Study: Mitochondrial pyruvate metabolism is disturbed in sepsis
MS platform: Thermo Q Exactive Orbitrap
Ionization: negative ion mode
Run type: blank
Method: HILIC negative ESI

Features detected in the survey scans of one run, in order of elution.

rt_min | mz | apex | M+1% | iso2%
30.14 | 339.198 | 9.8e6 | 20 | 4
30.14 | 506.305 | 3.7e5 | - | -
30.14 | 470.396 | 3.5e5 | - | -
30.15 | 395.327 | 3.3e5 | - | -
30.15 | 399.358 | 3.1e5 | - | -
30.16 | 299.233 | 3.5e6 | 18 | -
30.16 | 449.338 | 3.8e5 | - | -
30.16 | 512.443 | 3.6e5 | - | -
30.16 | 381.230 | 7.5e6 | 19 | 5
30.16 | 213.074 | 4.4e5 | - | -
30.17 | 369.274 | 2.9e6 | 22 | -
30.17 | 385.342 | 4.7e5 | - | -
30.18 | 429.296 | 1.3e6 | - | -
30.19 | 351.252 | 1.6e6 | 22 | -
30.19 | 368.279 | 9.2e5 | - | -
30.20 | 405.310 | 6.4e5 | - | -
30.20 | 143.127 | 3.8e5 | - | -
30.21 | 393.293 | 6.3e5 | 35 | -
30.21 | 213.074 | 4.8e5 | - | -
30.21 | 405.251 | 3.3e5 | - | -
30.22 | 405.286 | 1.2e6 | 23 | -
30.22 | 653.301 | 5.8e5 | - | -
30.22 | 406.295 | 3.4e5 | - | -
30.23 | 142.124 | 3.7e6 | - | -
30.23 | 457.283 | 3.7e5 | - | -
30.23 | 700.555 | 3.3e5 | - | -
30.23 | 479.385 | 3.1e5 | - | -
30.24 | 376.261 | 2.2e6 | 21 | 36
30.24 | 197.154 | 1.7e6 | 13 | -
30.24 | 386.290 | 1.2e6 | 24 | -
30.24 | 686.539 | 1.1e6 | 47 | -
30.24 | 340.284 | 4.8e5 | - | -
30.24 | 424.353 | 3.5e5 | - | -
30.24 | 436.267 | 3.4e5 | - | -
30.25 | 370.342 | 8.3e5 | - | -
30.26 | 393.311 | 1.9e6 | 24 | -
30.26 | 382.270 | 3.9e5 | - | -
30.27 | 425.257 | 4.5e6 | 20 | -
30.27 | 388.284 | 4.6e5 | - | -
30.28 | 431.368 | 6.3e5 | - | -
30.29 | 161.046 | 1.3e7 | - | -
30.29 | 319.226 | 1.4e6 | 23 | -
30.30 | 384.253 | 4.5e5 | - | -
30.30 | 493.328 | 3.9e5 | - | -
30.31 | 430.364 | 2.6e6 | - | -
30.31 | 431.312 | 1.1e6 | - | -
30.31 | 393.293 | 6.8e5 | - | -
30.31 | 478.328 | 6.5e5 | - | -
30.31 | 418.306 | 6.5e5 | - | -
30.31 | 213.074 | 4.9e5 | - | -
30.31 | 341.279 | 4.7e5 | - | -
30.31 | 407.267 | 3.9e5 | - | -
30.32 | 366.263 | 5.7e5 | - | -
30.32 | 220.146 | 3.6e5 | - | -
30.33 | 161.046 | 1.2e7 | - | -
30.33 | 469.284 | 2.2e6 | - | -
30.33 | 345.193 | 6.0e5 | - | -
30.33 | 454.284 | 4.2e5 | - | -
30.33 | 86.061 | 3.4e5 | - | -
30.34 | 251.201 | 1.8e6 | 19 | -
30.34 | 114.092 | 1.6e6 | - | -
30.34 | 442.291 | 4.1e5 | - | -
30.35 | 212.070 | 4.5e5 | - | -
30.36 | 393.293 | 7.0e5 | - | -
30.36 | 356.279 | 3.3e5 | - | -
30.37 | 470.287 | 5.1e5 | - | -
30.38 | 196.170 | 1.8e6 | - | -
30.38 | 304.227 | 8.4e5 | - | -
30.38 | 426.369 | 4.7e5 | - | -
30.38 | 301.165 | 3.7e5 | - | -
30.38 | 394.288 | 3.1e5 | - | -
30.39 | 513.310 | 1.2e6 | 28 | -
30.39 | 487.354 | 5.3e5 | - | -
30.40 | 393.293 | 6.7e5 | - | -
30.41 | 239.201 | 2.2e6 | 19 | -
30.42 | 557.337 | 5.7e5 | - | -
30.42 | 367.295 | 3.5e5 | - | -
30.43 | 368.327 | 2.3e6 | 24 | -
30.43 | 406.270 | 1.5e6 | 21 | -
30.43 | 397.306 | 1.2e6 | 26 | -
30.43 | 321.209 | 1.0e6 | - | -
30.43 | 404.304 | 7.5e5 | - | -
30.43 | 361.185 | 5.0e5 | - | -
30.43 | 392.256 | 3.5e5 | - | -
30.44 | 346.248 | 1.9e6 | 21 | -
30.44 | 416.301 | 1.7e6 | 28 | -
30.44 | 393.269 | 8.0e5 | - | -
30.44 | 254.176 | 4.2e5 | - | -
30.44 | 402.304 | 3.2e5 | - | -
30.45 | 272.222 | 7.3e5 | - | -
30.45 | 407.310 | 3.4e5 | - | -
30.46 | 139.076 | 9.8e5 | - | -
30.46 | 393.293 | 7.8e5 | - | -
30.46 | 353.315 | 6.1e5 | - | -
30.47 | 158.119 | 1.0e7 | - | -
30.47 | 227.212 | 6.6e6 | 14 | -
30.47 | 428.349 | 4.0e6 | 29 | -
30.47 | 391.273 | 2.5e6 | 23 | -
30.47 | 403.272 | 1.9e6 | 18 | 31
30.47 | 366.311 | 3.9e5 | - | -
30.47 | 512.407 | 3.7e5 | - | -
30.48 | 427.317 | 5.7e6 | 24 | -
30.48 | 496.411 | 1.7e6 | - | -
30.48 | 413.337 | 1.3e6 | - | -
30.48 | 286.238 | 6.3e5 | - | -
30.48 | 212.080 | 4.6e5 | - | -
30.48 | 556.470 | 3.7e5 | - | -
30.48 | 601.363 | 3.6e5 | - | -
30.49 | 401.301 | 1.4e6 | - | -
30.49 | 213.074 | 4.8e5 | - | -
30.50 | 417.323 | 6.6e5 | - | -
30.51 | 497.415 | 4.9e5 | - | -
30.52 | 414.341 | 3.3e5 | - | -
30.52 | 311.269 | 3.1e5 | - | -
30.52 | 180.103 | 3.1e5 | - | -
30.53 | 283.238 | 4.4e6 | - | -
30.53 | 332.269 | 1.2e6 | - | -
30.53 | 248.201 | 1.0e6 | - | -
30.53 | 159.122 | 9.5e5 | - | -
30.53 | 335.269 | 4.8e5 | - | -
30.53 | 471.344 | 3.6e5 | - | -
30.53 | 225.197 | 3.1e5 | - | -
30.54 | 240.233 | 1.1e6 | - | -
30.56 | 413.374 | 5.9e6 | 25 | -
30.56 | 745.648 | 5.8e5 | 50 | -
30.56 | 403.295 | 4.1e5 | - | -
30.56 | 295.238 | 3.4e5 | - | -
30.56 | 430.328 | 3.2e5 | - | -
30.56 | 568.506 | 3.1e5 | - | -
30.57 | 393.293 | 6.6e5 | - | -
30.58 | 407.309 | 3.5e5 | - | -
30.59 | 586.646 | 2.4e6 | 33 | -
30.59 | 501.354 | 8.1e5 | 31 | -
30.59 | 284.241 | 8.0e5 | - | -
30.59 | 314.391 | 7.6e5 | - | -
30.59 | 477.310 | 5.6e5 | - | -
30.59 | 610.675 | 4.2e5 | - | -
30.59 | 462.346 | 4.1e5 | - | -
30.59 | 341.315 | 3.8e5 | - | -
30.59 | 459.299 | 3.6e5 | - | -
30.60 | 252.358 | 3.1e6 | - | -
30.60 | 336.373 | 1.0e6 | - | -
30.60 | 600.662 | 6.4e5 | 43 | -
30.60 | 340.284 | 5.0e5 | - | -
30.60 | 585.640 | 5.0e5 | - | -
30.60 | 509.750 | 4.1e5 | - | -
30.60 | 251.352 | 4.1e5 | - | -
30.60 | 364.373 | 3.3e5 | - | -
30.61 | 526.459 | 1.5e6 | - | -
30.61 | 472.375 | 3.3e5 | - | -
30.62 | 313.237 | 4.3e5 | - | -
30.62 | 700.732 | 3.8e5 | - | -
30.62 | 559.423 | 3.1e5 | - | -
30.63 | 213.074 | 4.6e5 | - | -
30.64 | 254.377 | 6.2e5 | - | -
30.65 | 527.462 | 5.1e5 | - | -
30.65 | 213.186 | 3.4e5 | - | -
30.66 | 445.319 | 6.4e5 | - | -
30.66 | 213.074 | 4.4e5 | - | -
30.66 | 364.320 | 3.6e5 | - | -
30.67 | 353.279 | 1.3e6 | 23 | -
30.67 | 408.358 | 7.5e5 | - | -
30.67 | 393.293 | 7.1e5 | - | -
30.68 | 463.317 | 4.8e5 | - | -
30.68 | 559.477 | 3.9e5 | - | -
30.68 | 172.966 | 3.8e5 | - | -
30.69 | 424.342 | 1.8e6 | 27 | -
30.69 | 242.220 | 1.1e6 | - | -
30.69 | 486.391 | 7.7e5 | - | -
30.69 | 454.372 | 3.7e5 | - | -
30.69 | 285.254 | 3.4e5 | - | -
30.70 | 172.098 | 3.5e6 | 11 | -
30.72 | 415.353 | 5.5e5 | - | -
30.72 | 475.167 | 4.3e5 | - | -
30.72 | 452.337 | 3.8e5 | - | -
30.73 | 417.332 | 3.0e6 | 24 | -
30.73 | 369.274 | 1.6e6 | - | -
30.74 | 241.217 | 6.8e6 | - | -
30.74 | 759.664 | 1.2e6 | - | -
30.74 | 125.097 | 6.2e5 | - | -
30.74 | 773.679 | 4.2e5 | 63 | -
30.74 | 873.748 | 4.0e5 | - | -
30.75 | 338.268 | 7.5e5 | - | -
30.75 | 499.338 | 6.2e5 | - | -
30.77 | 356.298 | 1.4e6 | - | -
30.77 | 393.293 | 6.1e5 | - | -
30.77 | 760.667 | 5.7e5 | - | -
30.77 | 465.406 | 4.6e5 | - | -
30.78 | 428.393 | 4.3e6 | - | -
30.78 | 483.380 | 2.7e6 | - | -
30.78 | 353.268 | 9.1e5 | 30 | -
30.78 | 403.316 | 8.8e5 | - | -
30.78 | 423.358 | 6.9e5 | - | -
30.78 | 370.278 | 3.1e5 | - | -
30.80 | 212.080 | 4.2e5 | - | -
30.81 | 355.295 | 6.9e6 | - | -
30.81 | 484.383 | 8.0e5 | - | -
30.81 | 393.293 | 7.1e5 | - | -
30.81 | 429.396 | 5.8e5 | - | -
30.82 | 318.242 | 4.3e6 | - | -
30.82 | 254.248 | 2.8e6 | 16 | -
30.82 | 299.269 | 1.5e6 | 18 | -
30.82 | 324.253 | 6.2e5 | - | -
30.82 | 213.074 | 5.0e5 | - | -
30.82 | 509.394 | 3.6e5 | - | -
30.84 | 239.059 | 2.0e6 | - | -
30.84 | 223.028 | 6.0e5 | - | -
30.84 | 531.373 | 4.8e5 | - | -
30.84 | 322.273 | 4.9e5 | - | -
30.85 | 319.246 | 8.6e5 | - | -
30.85 | 165.041 | 4.8e5 | - | -
30.86 | 382.295 | 3.2e6 | 24 | -
30.86 | 530.370 | 1.7e6 | - | -
30.86 | 444.343 | 1.5e6 | - | -
30.86 | 479.348 | 4.0e5 | - | -
30.87 | 411.358 | 3.4e5 | - | -
30.87 | 346.237 | 3.2e5 | - | -
30.88 | 234.134 | 3.1e5 | - | -
30.89 | 473.282 | 4.2e6 | 30 | -
30.89 | 384.322 | 8.6e5 | 24 | -
30.90 | 409.342 | 9.1e5 | 30 | -
30.91 | 407.327 | 8.5e5 | 26 | -
30.91 | 407.309 | 3.6e5 | - | -
30.93 | 359.290 | 1.1e6 | 21 | -
30.93 | 443.304 | 3.9e5 | - | -
30.93 | 283.274 | 3.6e5 | - | -
30.94 | 519.380 | 3.3e5 | - | -
30.94 | 172.134 | 3.1e5 | - | -
30.95 | 468.380 | 1.2e6 | 27 | -
30.95 | 471.380 | 6.3e5 | 32 | -
30.97 | 373.306 | 3.7e5 | - | -
30.98 | 225.197 | 5.1e5 | - | -
30.98 | 341.315 | 3.4e5 | - | -
30.99 | 253.217 | 6.9e6 | 17 | -
30.99 | 346.285 | 1.0e6 | - | -
30.99 | 439.353 | 3.8e5 | - | -
31.00 | 393.293 | 7.1e5 | - | -
31.00 | 429.333 | 3.8e5 | - | -
31.00 | 323.269 | 3.3e5 | - | -
31.01 | 401.337 | 1.6e6 | 26 | -
31.01 | 212.080 | 4.2e5 | - | -
31.02 | 448.317 | 8.5e5 | 31 | -
31.02 | 388.295 | 6.0e5 | 37 | -
31.02 | 442.364 | 5.1e5 | - | -
31.02 | 481.401 | 4.2e5 | - | -
31.02 | 486.427 | 3.8e5 | - | -
31.04 | 393.293 | 6.6e5 | - | -
31.05 | 346.284 | 9.8e5 | - | -
31.06 | 397.306 | 1.4e6 | 24 | -
31.06 | 414.285 | 4.1e5 | - | -
31.06 | 469.401 | 3.2e5 | - | -
31.07 | 312.253 | 4.9e5 | - | -
31.07 | 372.274 | 3.2e5 | - | -
31.07 | 314.269 | 6.2e5 | - | -
31.07 | 317.211 | 4.3e5 | - | -
31.08 | 407.309 | 3.2e5 | - | -
31.09 | 383.173 | 4.7e6 | 11 | 11
31.09 | 455.348 | 8.4e5 | - | -
31.11 | 376.320 | 7.3e5 | 28 | -
31.11 | 384.172 | 4.8e5 | - | -
31.13 | 323.152 | 9.7e5 | - | -
31.13 | 341.268 | 3.7e5 | - | -
31.14 | 161.046 | 1.2e7 | - | -
31.15 | 528.474 | 8.9e5 | - | -
31.15 | 407.309 | 3.3e5 | - | -
31.18 | 773.679 | 5.5e5 | 52 | -
31.18 | 874.751 | 3.6e5 | - | -
31.19 | 759.664 | 1.5e6 | 47 | -
31.20 | 393.293 | 6.5e5 | - | -
31.20 | 509.394 | 4.0e5 | - | -
31.21 | 125.097 | 6.0e5 | - | -
31.21 | 873.748 | 5.8e5 | - | -
31.21 | 951.724 | 3.8e5 | - | -
31.22 | 254.248 | 4.4e6 | 16 | -
31.23 | 415.353 | 3.7e5 | - | -
31.25 | 399.358 | 3.3e5 | - | -
31.26 | 241.217 | 7.8e6 | 16 | -
31.26 | 439.317 | 1.4e6 | 27 | -
31.27 | 564.475 | 4.2e5 | - | -
31.28 | 407.309 | 3.2e5 | - | -
31.29 | 161.046 | 1.3e7 | - | -
31.30 | 529.478 | 3.1e5 | - | -
31.30 | 443.348 | 7.1e5 | - | -
31.30 | 212.080 | 4.6e5 | - | -
31.30 | 497.395 | 3.1e5 | - | -
31.31 | 556.386 | 2.0e6 | 34 | -
31.31 | 393.293 | 7.0e5 | - | -
31.31 | 454.353 | 6.7e5 | 31 | -
31.32 | 85.030 | 9.3e5 | - | -
31.34 | 407.309 | 3.9e5 | - | -
31.35 | 426.340 | 8.0e5 | - | -
31.35 | 447.343 | 4.8e5 | - | -
31.35 | 357.310 | 3.4e5 | - | -
31.36 | 363.276 | 5.3e5 | - | -
31.37 | 267.243 | 2.1e6 | 17 | -
31.37 | 269.259 | 6.7e5 | - | -
31.37 | 557.437 | 3.5e5 | - | -
31.39 | 161.046 | 1.2e7 | - | -
31.39 | 387.321 | 5.1e6 | 25 | -
31.39 | 327.300 | 6.2e5 | - | -
31.39 | 407.309 | 3.2e5 | - | -
31.40 | 339.300 | 2.3e6 | 23 | -
31.40 | 411.322 | 7.5e5 | - | -
31.40 | 147.030 | 4.6e5 | - | -
31.40 | 542.454 | 4.5e5 | - | -
31.40 | 432.384 | 4.2e5 | - | -
31.40 | 472.375 | 4.0e5 | - | -
31.40 | 171.122 | 3.8e5 | - | -
31.40 | 628.363 | 3.3e5 | - | -
31.40 | 461.314 | 3.2e5 | - | -
31.41 | 425.337 | 3.2e6 | - | -
31.41 | 493.364 | 1.4e6 | 31 | -
31.41 | 467.349 | 1.1e6 | 27 | -
31.42 | 337.284 | 2.3e6 | 23 | -
31.42 | 556.434 | 9.3e5 | - | -
31.42 | 341.279 | 7.9e5 | - | -
31.42 | 611.508 | 4.4e5 | - | -
31.43 | 413.337 | 5.7e5 | - | -
31.43 | 407.309 | 3.5e5 | - | -
31.44 | 170.119 | 3.1e6 | - | -
31.46 | 393.293 | 7.1e5 | - | -
31.48 | 532.389 | 8.8e5 | 30 | -
31.48 | 475.354 | 3.1e5 | - | -
31.49 | 331.226 | 3.4e5 | - | -
31.50 | 443.304 | 3.2e5 | - | -
31.51 | 534.385 | 3.1e5 | - | -
31.52 | 462.333 | 8.7e5 | 28 | -
31.52 | 212.069 | 6.6e5 | - | -
31.52 | 408.311 | 3.9e5 | - | -
31.52 | 598.517 | 3.5e5 | - | -
31.53 | 402.311 | 7.4e5 | - | -
31.53 | 393.292 | 7.0e5 | - | -
31.53 | 469.437 | 6.8e5 | 31 | -
31.53 | 518.370 | 3.8e5 | - | -
31.54 | 161.046 | 1.3e7 | - | -
31.55 | 369.274 | 1.0e6 | 21 | -
31.56 | 327.272 | 6.2e5 | - | -
31.57 | 386.290 | 1.8e6 | 26 | -
31.58 | 403.316 | 3.2e5 | - | -
31.59 | 457.364 | 2.7e6 | - | -
31.59 | 430.364 | 5.4e5 | - | -
31.61 | 326.268 | 3.1e6 | - | -
31.63 | 414.313 | 2.3e6 | - | -
31.63 | 469.364 | 2.3e6 | - | -
31.63 | 346.285 | 1.2e6 | - | -
31.63 | 458.367 | 7.8e5 | - | -
31.63 | 236.971 | 3.7e5 | - | -
31.63 | 447.315 | 3.4e5 | - | -
31.63 | 465.406 | 3.3e5 | - | -
31.65 | 433.319 | 1.2e6 | - | -
31.65 | 525.427 | 3.7e5 | - | -
31.66 | 283.238 | 9.0e5 | - | -
31.67 | 393.293 | 7.8e5 | - | -
31.67 | 416.310 | 7.5e5 | 27 | -
31.68 | 346.284 | 1.2e6 | - | -
31.68 | 470.368 | 6.4e5 | - | -
31.68 | 706.555 | 3.5e5 | - | -
31.69 | 509.360 | 3.5e5 | - | -
31.70 | 424.342 | 1.4e6 | 27 | -
31.70 | 267.232 | 6.8e5 | - | -
31.70 | 388.305 | 3.9e5 | - | -
31.71 | 378.336 | 6.6e6 | 24 | -
31.71 | 481.401 | 1.1e6 | 27 | -
31.71 | 441.332 | 3.3e5 | - | -
31.72 | 367.295 | 3.5e5 | - | -
31.73 | 354.311 | 5.0e5 | - | -
31.74 | 455.384 | 6.9e6 | 27 | 4
31.74 | 459.379 | 9.6e5 | 27 | -
31.74 | 431.340 | 9.2e5 | - | -
31.74 | 414.332 | 8.1e5 | 28 | -
31.75 | 393.292 | 6.4e5 | - | -
31.75 | 413.289 | 5.2e5 | - | -
31.76 | 470.396 | 3.7e5 | - | -
31.77 | 695.311 | 3.6e6 | 43 | 9
31.77 | 578.491 | 6.0e5 | - | -
31.77 | 220.206 | 3.7e5 | - | -
31.77 | 407.309 | 3.6e5 | - | -
31.79 | 212.080 | 5.3e5 | - | -
31.81 | 311.294 | 1.4e6 | - | -
31.81 | 346.284 | 1.3e6 | - | -
31.81 | 238.217 | 5.8e5 | - | -
31.81 | 207.051 | 4.1e5 | - | -
31.81 | 179.035 | 3.2e5 | - | -
31.82 | 510.500 | 4.9e5 | - | -
31.82 | 447.343 | 3.9e5 | - | -
31.82 | 500.406 | 3.5e5 | - | -
31.84 | 512.407 | 3.4e5 | - | -
31.85 | 476.278 | 6.4e5 | - | -
31.85 | 213.074 | 5.8e5 | - | -
31.86 | 634.578 | 1.9e6 | 54 | -
31.86 | 891.527 | 1.2e6 | 53 | -
31.86 | 133.924 | 5.8e5 | - | -
31.86 | 435.335 | 5.2e5 | - | -
31.86 | 258.239 | 5.2e5 | - | -
31.86 | 314.269 | 5.2e5 | - | -
31.86 | 893.654 | 5.0e5 | - | -
31.86 | 118.927 | 3.5e5 | - | -
31.87 | 116.929 | 9.2e6 | - | -
31.87 | 255.225 | 6.1e6 | 17 | -
31.87 | 255.221 | 1.4e6 | - | -
